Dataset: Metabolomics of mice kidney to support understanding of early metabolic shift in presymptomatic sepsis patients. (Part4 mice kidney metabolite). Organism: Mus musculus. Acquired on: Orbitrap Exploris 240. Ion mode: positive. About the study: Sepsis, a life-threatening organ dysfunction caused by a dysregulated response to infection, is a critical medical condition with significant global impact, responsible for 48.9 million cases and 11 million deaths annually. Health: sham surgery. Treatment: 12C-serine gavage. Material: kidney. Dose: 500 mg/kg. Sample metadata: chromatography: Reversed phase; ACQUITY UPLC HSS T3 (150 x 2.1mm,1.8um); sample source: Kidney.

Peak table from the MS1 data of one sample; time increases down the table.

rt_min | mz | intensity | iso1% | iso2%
6.74 | 684.007 | 3.4e5 | - | -
6.74 | 649.360 | 3.1e5 | - | -
6.74 | 366.202 | 3.0e5 | - | -
6.74 | 310.150 | 2.3e5 | - | -
6.74 | 578.339 | 2.3e5 | - | -
6.74 | 700.173 | 2.1e5 | - | -
6.76 | 662.884 | 1.1e6 | 70 | -
6.76 | 273.121 | 1.1e6 | - | -
6.76 | 180.102 | 1.0e6 | - | -
6.76 | 499.804 | 8.1e5 | 54 | -
6.76 | 588.018 | 6.0e5 | 127 | -
6.76 | 708.562 | 6.0e5 | - | -
6.76 | 683.338 | 5.7e5 | - | -
6.76 | 708.963 | 5.2e5 | - | -
6.76 | 340.260 | 4.5e5 | - | -
6.76 | 885.451 | 4.5e5 | - | -
6.76 | 380.218 | 4.0e5 | - | -
6.76 | 765.418 | 2.4e5 | - | -
6.76 | 405.214 | 2.3e5 | - | -
6.76 | 402.200 | 2.1e5 | - | -
6.76 | 851.795 | 2.1e5 | 153 | -
6.76 | 472.257 | 2.0e5 | - | -
6.77 | 566.352 | 1.5e6 | 57 | -
6.77 | 578.852 | 7.6e5 | 75 | -
6.77 | 550.326 | 5.7e5 | - | -
6.77 | 190.086 | 5.3e5 | - | -
6.77 | 635.371 | 4.8e5 | - | -
6.77 | 597.837 | 4.5e5 | 71 | -
6.77 | 767.437 | 4.3e5 | - | -
6.77 | 822.108 | 4.3e5 | - | -
6.77 | 588.995 | 3.7e5 | 149 | -
6.77 | 767.580 | 3.4e5 | - | -
6.77 | 315.105 | 2.9e5 | - | -
6.77 | 630.381 | 2.5e5 | - | -
6.77 | 689.367 | 2.5e5 | - | -
6.77 | 166.086 | 2.3e5 | - | -
6.77 | 822.777 | 1.9e5 | - | -
6.77 | 703.379 | 1.8e5 | - | -
6.78 | 564.360 | 1.6e6 | - | -
6.78 | 733.128 | 8.0e5 | - | -
6.78 | 733.379 | 7.6e5 | - | -
6.78 | 275.113 | 5.9e5 | - | -
6.78 | 604.846 | 5.7e5 | - | -
6.78 | 384.190 | 5.6e5 | - | -
6.78 | 488.254 | 4.9e5 | - | -
6.78 | 421.245 | 4.6e5 | - | -
6.78 | 538.249 | 4.4e5 | - | -
6.78 | 758.377 | 3.5e5 | - | -
6.78 | 233.102 | 2.9e5 | - | -
6.78 | 783.096 | 2.7e5 | - | -
6.78 | 688.368 | 2.5e5 | - | -
6.78 | 696.373 | 2.2e5 | - | -
6.79 | 572.587 | 9.9e5 | - | -
6.79 | 572.815 | 9.8e5 | - | -
6.79 | 572.337 | 8.8e5 | - | -
6.79 | 558.659 | 7.5e5 | 92 | -
6.79 | 694.914 | 7.0e5 | - | -
6.79 | 589.824 | 6.1e5 | 51 | -
6.79 | 695.165 | 5.8e5 | - | -
6.79 | 413.276 | 5.0e5 | - | -
6.79 | 732.876 | 4.7e5 | - | -
6.79 | 796.769 | 4.3e5 | - | -
6.79 | 737.362 | 4.0e5 | - | -
6.79 | 764.410 | 4.0e5 | - | -
6.79 | 723.426 | 3.2e5 | - | -
6.79 | 227.128 | 2.6e5 | - | -
6.79 | 752.400 | 2.1e5 | - | -
6.79 | 117.091 | 1.9e5 | - | -
6.80 | 542.786 | 1.5e6 | 46 | -
6.80 | 401.276 | 1.5e6 | 18 | -
6.80 | 762.780 | 1.1e6 | 123 | -
6.80 | 565.013 | 4.7e5 | 67 | -
6.80 | 193.143 | 4.3e5 | - | -
6.80 | 423.259 | 3.8e5 | - | -
6.80 | 663.901 | 3.6e5 | - | -
6.80 | 760.107 | 1.8e5 | - | -
6.81 | 316.212 | 7.7e5 | - | -
6.81 | 199.144 | 6.8e5 | - | -
6.81 | 394.234 | 5.4e5 | - | -
6.81 | 299.140 | 4.3e5 | - | -
6.81 | 566.842 | 3.4e5 | - | -
6.81 | 567.093 | 3.2e5 | - | -
6.81 | 708.411 | 3.2e5 | - | -
6.81 | 670.858 | 2.3e5 | - | -
6.81 | 929.498 | 2.2e5 | - | -
6.81 | 756.122 | 1.9e5 | - | -
6.82 | 839.474 | 1.4e6 | 95 | -
6.82 | 911.819 | 5.3e5 | - | -
6.82 | 340.163 | 4.1e5 | - | -
6.82 | 755.454 | 4.0e5 | - | -
6.82 | 818.420 | 3.4e5 | - | -
6.82 | 672.357 | 3.3e5 | - | -
6.82 | 893.475 | 3.2e5 | - | -
6.82 | 703.141 | 2.3e5 | - | -
6.83 | 673.791 | 1.2e6 | - | -
6.83 | 673.590 | 1.1e6 | - | -
6.83 | 557.335 | 1.0e6 | 47 | -
6.83 | 608.385 | 9.5e5 | - | -
6.83 | 249.127 | 9.4e5 | - | -
6.83 | 580.664 | 8.5e5 | 76 | -
